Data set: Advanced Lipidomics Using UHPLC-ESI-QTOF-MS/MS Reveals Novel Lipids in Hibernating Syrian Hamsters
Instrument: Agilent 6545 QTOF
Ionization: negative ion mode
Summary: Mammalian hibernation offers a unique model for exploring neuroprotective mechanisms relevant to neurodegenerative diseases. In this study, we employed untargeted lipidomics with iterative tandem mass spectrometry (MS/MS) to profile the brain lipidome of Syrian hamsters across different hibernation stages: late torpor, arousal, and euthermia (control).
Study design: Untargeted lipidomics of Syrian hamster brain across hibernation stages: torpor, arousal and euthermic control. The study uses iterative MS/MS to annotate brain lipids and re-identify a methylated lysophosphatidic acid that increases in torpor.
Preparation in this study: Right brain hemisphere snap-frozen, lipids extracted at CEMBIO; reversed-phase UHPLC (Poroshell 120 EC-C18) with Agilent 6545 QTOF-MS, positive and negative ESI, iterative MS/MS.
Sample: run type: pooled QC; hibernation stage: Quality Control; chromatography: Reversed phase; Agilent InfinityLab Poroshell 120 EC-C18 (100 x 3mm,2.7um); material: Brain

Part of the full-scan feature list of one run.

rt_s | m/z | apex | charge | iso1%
11 | 469.007 | 9.1e2 | - | -
18 | 102.974 | 8.9e2 | - | -
19 | 169.983 | 8.5e2 | - | -
30 | 102.974 | 8.9e2 | - | -
30 | 169.979 | 7.9e2 | - | -
34 | 469.026 | 8.5e2 | - | -
41 | 347.047 | 5.1e3 | - | -
41 | 403.008 | 3.2e3 | - | -
41 | 429.050 | 2.9e3 | - | -
41 | 673.120 | 2.4e3 | - | -
41 | 629.156 | 4.4e3 | 1 | 23
41 | 607.173 | 4.2e3 | 1 | 26
41 | 613.139 | 3.4e3 | 1 | 34
41 | 651.137 | 3.4e3 | - | -
41 | 302.099 | 2.8e3 | - | -
41 | 226.035 | 2.7e3 | - | -
41 | 606.074 | 1.8e3 | - | -
41 | 284.088 | 1.7e3 | - | -
41 | 581.275 | 1.6e3 | - | -
41 | 629.274 | 1.5e3 | 1 | 32
41 | 615.259 | 1.1e3 | 1 | 52
41 | 595.290 | 1.1e3 | - | -
41 | 565.047 | 1.1e3 | - | -
41 | 609.305 | 1.0e3 | - | -
42 | 195.992 | 5.7e3 | - | -
42 | 500.083 | 5.2e3 | 1 | 24
42 | 144.066 | 3.1e3 | - | -
42 | 186.040 | 2.4e3 | - | -
42 | 367.027 | 2.1e3 | - | -
42 | 196.023 | 1.7e3 | - | -
42 | 423.035 | 1.7e3 | - | -
42 | 522.095 | 1.3e3 | - | -
42 | 643.290 | 1.1e3 | - | -
42 | 100.076 | 1.1e3 | - | -
42 | 455.085 | 9.9e2 | - | -
42 | 377.135 | 9.1e2 | - | -
42 | 425.071 | 8.5e2 | - | -
42 | 282.030 | 7.9e2 | - | -
42 | 112.040 | 5.1e3 | - | -
42 | 158.973 | 4.0e3 | - | -
42 | 156.030 | 3.8e3 | - | -
42 | 290.978 | 3.5e3 | - | -
42 | 401.052 | 2.5e3 | - | -
42 | 382.099 | 2.4e3 | - | -
42 | 392.062 | 2.3e3 | - | -
42 | 599.111 | 1.9e3 | - | -
42 | 560.141 | 1.8e3 | - | -
42 | 142.051 | 1.7e3 | - | -
42 | 259.092 | 1.1e3 | - | -
42 | 238.002 | 1.1e3 | - | -
42 | 530.095 | 9.5e2 | - | -
43 | 241.013 | 5.4e3 | - | -
43 | 333.059 | 5.1e3 | - | -
43 | 268.013 | 3.2e3 | - | -
43 | 324.092 | 3.2e3 | - | -
43 | 207.014 | 3.1e3 | - | -
43 | 439.048 | 2.8e3 | - | -
43 | 315.080 | 2.7e3 | - | -
43 | 188.983 | 2.6e3 | - | -
43 | 182.012 | 2.2e3 | - | -
43 | 230.103 | 2.0e3 | - | -
43 | 445.053 | 2.0e3 | - | -
43 | 497.161 | 1.8e3 | - | -
43 | 111.008 | 1.8e3 | - | -
43 | 246.989 | 1.7e3 | - | -
43 | 149.986 | 1.5e3 | - | -
43 | 254.033 | 1.5e3 | - | -
43 | 202.072 | 1.5e3 | - | -
43 | 439.089 | 1.4e3 | - | -
43 | 253.050 | 1.4e3 | - | -
43 | 396.054 | 1.4e3 | - | -
43 | 321.037 | 1.4e3 | - | -
43 | 481.059 | 1.3e3 | - | -
43 | 224.023 | 1.1e3 | - | -
43 | 297.073 | 1.1e3 | - | -
43 | 102.974 | 1.0e3 | - | -
43 | 244.045 | 9.9e2 | - | -
43 | 338.109 | 9.4e2 | - | -
43 | 126.019 | 6.0e3 | - | -
43 | 259.021 | 5.1e3 | 1 | 13
43 | 129.019 | 4.9e3 | - | -
43 | 339.032 | 4.8e3 | 1 | 21
43 | 191.019 | 4.5e3 | - | -
43 | 294.079 | 4.4e3 | - | -
43 | 290.088 | 4.4e3 | - | -
43 | 301.065 | 4.2e3 | - | -
43 | 140.083 | 4.1e3 | - | -
43 | 292.050 | 4.0e3 | - | -
43 | 283.068 | 3.9e3 | - | -
43 | 441.066 | 3.8e3 | - | -
43 | 163.023 | 3.7e3 | - | -
43 | 155.046 | 3.6e3 | - | -
43 | 170.045 | 3.3e3 | - | -
43 | 278.088 | 3.0e3 | - | -
43 | 184.072 | 2.9e3 | - | -
43 | 260.078 | 2.7e3 | - | -
43 | 196.027 | 2.7e3 | - | -
43 | 131.034 | 2.6e3 | - | -
43 | 200.056 | 2.4e3 | - | -
43 | 106.981 | 2.4e3 | - | -
43 | 428.057 | 2.3e3 | - | -
43 | 330.044 | 2.2e3 | - | -
43 | 161.007 | 2.2e3 | - | -
43 | 167.997 | 2.0e3 | - | -
43 | 210.007 | 1.9e3 | - | -
43 | 290.034 | 1.9e3 | - | -
43 | 116.035 | 1.8e3 | - | -
43 | 274.103 | 1.6e3 | - | -
43 | 323.053 | 1.6e3 | - | -
43 | 178.981 | 1.6e3 | - | -
43 | 199.072 | 1.6e3 | - | -
43 | 1043.970 | 1.6e3 | - | -
43 | 264.072 | 1.6e3 | - | -
43 | 345.141 | 1.5e3 | - | -
43 | 111.045 | 1.5e3 | - | -
43 | 204.050 | 1.4e3 | - | -
43 | 1049.036 | 1.4e3 | - | -
43 | 126.057 | 1.3e3 | - | -
43 | 202.036 | 1.3e3 | - | -
43 | 103.002 | 1.3e3 | - | -
43 | 192.033 | 1.2e3 | - | -
43 | 275.088 | 1.1e3 | - | -
43 | 261.073 | 1.0e3 | - | -
43 | 235.987 | 9.9e2 | - | -
43 | 232.083 | 9.9e2 | - | -
43 | 262.055 | 9.1e2 | - | -
43 | 262.092 | 8.5e2 | - | -
44 | 110.984 | 6.3e3 | - | -
44 | 144.030 | 5.6e3 | - | -
44 | 169.062 | 4.9e3 | - | -
44 | 172.988 | 4.7e3 | - | -
44 | 147.030 | 3.5e3 | - | -
44 | 117.019 | 3.5e3 | - | -
44 | 101.072 | 2.8e3 | - | -
44 | 182.045 | 2.8e3 | - | -
44 | 189.040 | 2.3e3 | - | -
44 | 160.061 | 2.1e3 | - | -
44 | 134.865 | 1.8e3 | - | -
44 | 156.066 | 1.6e3 | - | -
44 | 233.048 | 1.2e3 | - | -
44 | 242.071 | 1.1e3 | - | -
44 | 162.045 | 1.0e3 | - | -
44 | 172.062 | 9.9e2 | - | -
44 | 213.086 | 9.1e2 | - | -
44 | 177.040 | 8.1e2 | - | -
44 | 120.901 | 4.4e3 | - | -
44 | 138.056 | 2.8e3 | - | -
44 | 374.221 | 2.3e3 | - | -
44 | 232.045 | 2.3e3 | - | -
44 | 181.966 | 2.2e3 | - | -
44 | 214.048 | 2.1e3 | - | -
44 | 154.012 | 1.8e3 | - | -
44 | 110.025 | 9.5e2 | - | -
45 | 236.020 | 3.9e3 | - | -
45 | 209.066 | 3.4e3 | - | -
45 | 103.040 | 1.6e3 | - | -
45 | 143.044 | 1.4e3 | - | -
45 | 292.058 | 1.3e3 | - | -
45 | 220.082 | 1.3e3 | - | -
45 | 188.020 | 1.2e3 | - | -
45 | 101.002 | 1.0e3 | - | -
45 | 171.028 | 6.6e3 | - | -
45 | 181.071 | 6.2e3 | - | -
45 | 1083.895 | 5.9e3 | 1 | 24
45 | 1081.898 | 5.2e3 | 1 | 24
45 | 180.062 | 5.2e3 | - | -
45 | 243.062 | 4.8e3 | - | -
45 | 217.011 | 4.6e3 | - | -
45 | 1083.983 | 4.6e3 | 1 | 27
45 | 139.984 | 4.1e3 | - | -
45 | 317.139 | 3.7e3 | - | -
45 | 239.077 | 3.5e3 | - | -
45 | 333.094 | 3.4e3 | - | -
45 | 430.072 | 3.2e3 | - | -
45 | 222.098 | 2.6e3 | - | -
45 | 251.992 | 2.3e3 | - | -
45 | 391.097 | 2.2e3 | - | -
45 | 100.041 | 2.2e3 | - | -
45 | 206.010 | 2.2e3 | - | -
45 | 116.973 | 2.1e3 | - | -
45 | 283.113 | 1.9e3 | - | -
45 | 355.136 | 1.8e3 | - | -
45 | 380.075 | 1.8e3 | - | -
45 | 312.130 | 1.6e3 | - | -
45 | 149.046 | 1.6e3 | - | -
45 | 184.002 | 1.6e3 | - | -
45 | 183.004 | 1.5e3 | - | -
45 | 306.117 | 1.5e3 | - | -
45 | 402.999 | 1.3e3 | - | -
45 | 402.110 | 1.0e3 | - | -
45 | 359.116 | 1.0e3 | - | -
45 | 213.015 | 9.0e2 | - | -
45 | 1045.008 | 8.7e2 | - | -
45 | 352.122 | 7.6e2 | - | -
46 | 227.065 | 3.9e3 | - | -
46 | 325.125 | 3.5e3 | - | -
46 | 184.059 | 2.8e3 | - | -
46 | 223.019 | 2.8e3 | - | -
46 | 222.134 | 2.7e3 | - | -
46 | 298.114 | 2.4e3 | - | -
